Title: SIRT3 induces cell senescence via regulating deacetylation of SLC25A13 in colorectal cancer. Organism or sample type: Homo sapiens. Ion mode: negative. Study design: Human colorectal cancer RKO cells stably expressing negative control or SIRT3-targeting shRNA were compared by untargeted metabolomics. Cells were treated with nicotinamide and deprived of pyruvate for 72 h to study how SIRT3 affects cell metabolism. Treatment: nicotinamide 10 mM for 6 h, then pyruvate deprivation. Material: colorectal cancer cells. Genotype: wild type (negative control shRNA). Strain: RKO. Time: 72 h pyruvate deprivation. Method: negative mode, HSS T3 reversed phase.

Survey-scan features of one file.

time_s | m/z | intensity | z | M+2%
688 | 162.0655 | 1.7e5 | - | -
688 | 166.0491 | 1.6e5 | - | -
689 | 736.5470 | 2.8e5 | - | -
689 | 876.5716 | 2.3e5 | - | -
689 | 534.3542 | 1.9e5 | - | -
690 | 492.3076 | 1.6e6 | 1 | -
690 | 764.5771 | 4.0e5 | - | -
690 | 584.2269 | 2.8e5 | - | -
690 | 838.5925 | 2.7e5 | - | -
690 | 327.2163 | 2.7e5 | - | -
690 | 833.5986 | 2.4e5 | - | -
690 | 793.5352 | 2.1e5 | - | -
690 | 96.9581 | 1.7e5 | - | -
691 | 328.2300 | 3.2e5 | - | -
691 | 207.1375 | 3.1e5 | - | -
691 | 405.1722 | 2.6e5 | - | -
691 | 303.2163 | 1.8e5 | - | -
691 | 113.0589 | 1.6e5 | - | -
691 | 125.0225 | 1.6e5 | - | -
692 | 524.2973 | 9.4e5 | 1 | -
692 | 171.0182 | 3.9e5 | - | -
692 | 598.3432 | 2.8e5 | - | -
692 | 732.5154 | 2.0e5 | - | -
692 | 494.2869 | 1.9e5 | - | -
692 | 105.0439 | 1.6e5 | - | -
693 | 790.5544 | 5.0e5 | - | -
693 | 872.5606 | 2.9e5 | - | -
693 | 309.1695 | 2.3e5 | - | -
693 | 814.5931 | 2.2e5 | - | -
693 | 180.9713 | 2.0e5 | - | -
693 | 213.1481 | 1.8e5 | - | -
693 | 801.5448 | 1.5e6 | - | -
693 | 630.3692 | 7.4e5 | - | -
693 | 570.3192 | 4.3e5 | - | -
693 | 722.4948 | 4.1e5 | - | -
693 | 794.5449 | 3.0e5 | - | -
693 | 760.5463 | 3.0e5 | - | -
693 | 799.5292 | 2.5e5 | - | -
693 | 299.2578 | 2.0e5 | - | -
693 | 819.4926 | 1.6e5 | - | -
694 | 360.2740 | 1.2e6 | - | -
694 | 594.3752 | 1.2e6 | 1 | -
694 | 571.2865 | 7.5e5 | 1 | -
694 | 287.2215 | 7.5e5 | - | -
694 | 492.2326 | 4.5e5 | - | -
694 | 448.2449 | 4.2e5 | - | -
695 | 499.3117 | 7.4e5 | - | -
695 | 458.2044 | 4.6e5 | - | -
695 | 601.3432 | 4.1e5 | - | -
695 | 564.3282 | 1.9e5 | - | -
696 | 459.2596 | 1.1e6 | 1 | -
696 | 437.2386 | 9.7e5 | - | -
696 | 351.2161 | 4.3e5 | - | -
696 | 119.0231 | 1.6e5 | - | -
697 | 529.2886 | 7.3e5 | - | -
697 | 458.2755 | 6.3e5 | - | -
697 | 410.2197 | 5.9e5 | - | -
697 | 887.5482 | 5.1e5 | - | -
697 | 492.1789 | 4.7e5 | - | -
697 | 848.5338 | 4.4e5 | 1 | -
697 | 556.3222 | 3.4e5 | - | -
697 | 227.1998 | 2.2e5 | - | -
698 | 580.2842 | 1.9e6 | 1 | -
698 | 536.2970 | 1.2e6 | 1 | -
698 | 502.2685 | 1.1e6 | - | -
698 | 584.2270 | 1.1e6 | 1 | -
698 | 979.5968 | 7.0e5 | 1 | -
698 | 409.3419 | 4.2e5 | - | -
698 | 504.2659 | 3.9e5 | - | -
698 | 367.1566 | 2.3e5 | - | -
699 | 518.2476 | 6.6e5 | - | -
699 | 271.1903 | 3.3e5 | - | -
699 | 568.3584 | 2.0e5 | - | -
700 | 582.3023 | 1.4e6 | 1 | -
700 | 586.3126 | 1.1e6 | - | -
700 | 467.2838 | 7.2e5 | - | -
700 | 466.3284 | 2.9e5 | - | -
700 | 822.5256 | 2.9e5 | - | -
700 | 530.3228 | 2.2e5 | - | -
700 | 596.3548 | 2.1e5 | - | -
700 | 459.2004 | 1.9e5 | - | -
700 | 267.2317 | 1.9e5 | - | -
700 | 796.5102 | 1.8e5 | - | -
700 | 82.0392 | 1.7e5 | - | -
700 | 146.0440 | 1.5e5 | - | -
701 | 474.2606 | 2.0e6 | 1 | -
701 | 135.8929 | 3.4e5 | - | -
701 | 283.1902 | 2.4e5 | - | -
701 | 145.0851 | 1.7e5 | - | -
701 | 462.2610 | 1.7e5 | - | -
701 | 158.0442 | 1.6e5 | - | -
702 | 239.1274 | 2.1e6 | - | -
702 | 195.1374 | 6.1e5 | - | -
702 | 110.0228 | 1.6e5 | - | -
703 | 313.2371 | 7.9e5 | 1 | -
703 | 610.2426 | 6.2e5 | - | -
703 | 528.2851 | 5.7e5 | - | -
703 | 538.2704 | 2.6e5 | - | -
703 | 172.0961 | 1.6e5 | - | -
704 | 285.2058 | 5.9e5 | - | -
704 | 273.0910 | 5.7e5 | - | -
704 | 526.3131 | 3.4e5 | - | -
704 | 770.4951 | 1.9e5 | - | -
704 | 502.2922 | 1.5e5 | - | -
705 | 478.3281 | 9.3e5 | - | -
705 | 550.3488 | 6.0e5 | 1 | -
705 | 943.5754 | 4.9e5 | 1 | -
705 | 642.3749 | 1.7e5 | - | -
705 | 151.0382 | 1.7e5 | - | -
706 | 518.2477 | 1.9e6 | 1 | -
706 | 550.1855 | 1.5e6 | 1 | -
706 | 592.3592 | 5.6e5 | 1 | -
706 | 253.2154 | 5.6e5 | - | -
706 | 792.5341 | 3.0e5 | - | -
706 | 483.3165 | 2.9e5 | - | -
706 | 550.3129 | 2.4e5 | - | -
706 | 269.1747 | 1.8e5 | - | -
706 | 466.2552 | 1.8e5 | - | -
706 | 818.5507 | 1.6e5 | - | -
707 | 632.3177 | 3.2e5 | - | -
708 | 438.2607 | 7.2e5 | - | -
708 | 311.2214 | 5.4e5 | - | -
708 | 215.1638 | 3.8e5 | - | -
708 | 243.1952 | 3.7e5 | - | -
708 | 479.3317 | 3.1e5 | - | -
708 | 301.1197 | 2.4e5 | - | -
708 | 91.0282 | 2.3e5 | - | -
708 | 259.1903 | 2.1e5 | - | -
708 | 404.1486 | 1.9e5 | - | -
709 | 524.3332 | 1.5e6 | - | -
709 | 266.1022 | 9.3e5 | - | -
709 | 377.2713 | 3.4e5 | - | -
709 | 265.1797 | 2.7e5 | - | -
709 | 337.2371 | 2.3e5 | - | -
709 | 255.1953 | 1.7e5 | - | -
709 | 327.2163 | 1.7e5 | - | -
709 | 134.0704 | 1.6e5 | - | -
710 | 259.0963 | 1.6e6 | 1 | -
710 | 96.8358 | 4.5e5 | - | -
710 | 656.3181 | 2.3e5 | - | -
711 | 555.3031 | 7.6e5 | 1 | -
711 | 286.1834 | 4.4e5 | - | -
711 | 576.2684 | 2.7e5 | - | -
711 | 134.5792 | 2.5e5 | - | -
711 | 554.3076 | 2.4e5 | - | -
711 | 576.3391 | 2.3e5 | - | -
711 | 856.6025 | 1.6e5 | - | -
712 | 1031.6281 | 2.1e6 | 1 | 18
712 | 610.2426 | 1.6e6 | 1 | 12
712 | 528.2853 | 1.5e6 | 1 | 34
712 | 638.2373 | 4.4e5 | - | -
712 | 582.3385 | 3.5e5 | - | -
712 | 141.0177 | 1.8e5 | - | -
713 | 993.5915 | 5.9e5 | 1 | -
713 | 568.2631 | 5.3e5 | 1 | -
713 | 452.2774 | 4.6e5 | - | -
713 | 339.1649 | 4.0e5 | - | -
713 | 600.2008 | 3.8e5 | - | -
713 | 496.3027 | 3.4e5 | - | -
713 | 293.1599 | 2.7e5 | - | -
713 | 722.5079 | 2.3e5 | - | -
713 | 577.3227 | 2.3e5 | - | -
713 | 89.5100 | 1.7e5 | - | -
713 | 816.6084 | 1.5e5 | - | -
714 | 526.3125 | 2.1e6 | 1 | -
714 | 315.2526 | 1.1e6 | - | -
714 | 608.3185 | 2.1e5 | - | -
715 | 398.2642 | 1.8e6 | 1 | -
716 | 820.5661 | 4.0e5 | - | -
716 | 498.3184 | 3.1e5 | - | -
716 | 592.2629 | 2.2e5 | - | -
716 | 225.1481 | 1.8e5 | - | -
716 | 624.2011 | 1.7e5 | - | -
716 | 773.5135 | 1.6e5 | - | -
717 | 552.3648 | 1.0e6 | 1 | -
717 | 438.2606 | 1.0e6 | 1 | -
717 | 506.3229 | 7.6e5 | 1 | -
717 | 537.3654 | 1.6e5 | - | -
718 | 588.3282 | 1.9e6 | 1 | -
718 | 508.3392 | 3.6e5 | - | -
718 | 580.3595 | 3.6e5 | - | -
718 | 256.1905 | 3.1e5 | - | -
718 | 335.2215 | 2.5e5 | - | -
718 | 476.3118 | 2.2e5 | - | -
719 | 134.0453 | 1.7e6 | - | -
720 | 434.2657 | 1.1e6 | 1 | -
720 | 243.1952 | 7.1e5 | - | -
720 | 293.2111 | 3.1e5 | - | -
720 | 331.2476 | 1.8e5 | - | -
720 | 524.2970 | 1.8e5 | - | -
720 | 504.3078 | 1.6e5 | - | -
721 | 612.3280 | 2.0e6 | 1 | 10
721 | 269.2110 | 1.3e6 | 1 | -
721 | 464.2762 | 1.2e6 | 1 | -
721 | 317.2107 | 4.4e5 | - | -
721 | 576.2013 | 1.7e5 | - | -
722 | 285.2059 | 1.1e6 | 1 | -
722 | 544.2637 | 2.1e5 | - | -
722 | 422.2281 | 2.1e5 | - | -
723 | 267.1954 | 6.0e5 | 1 | -
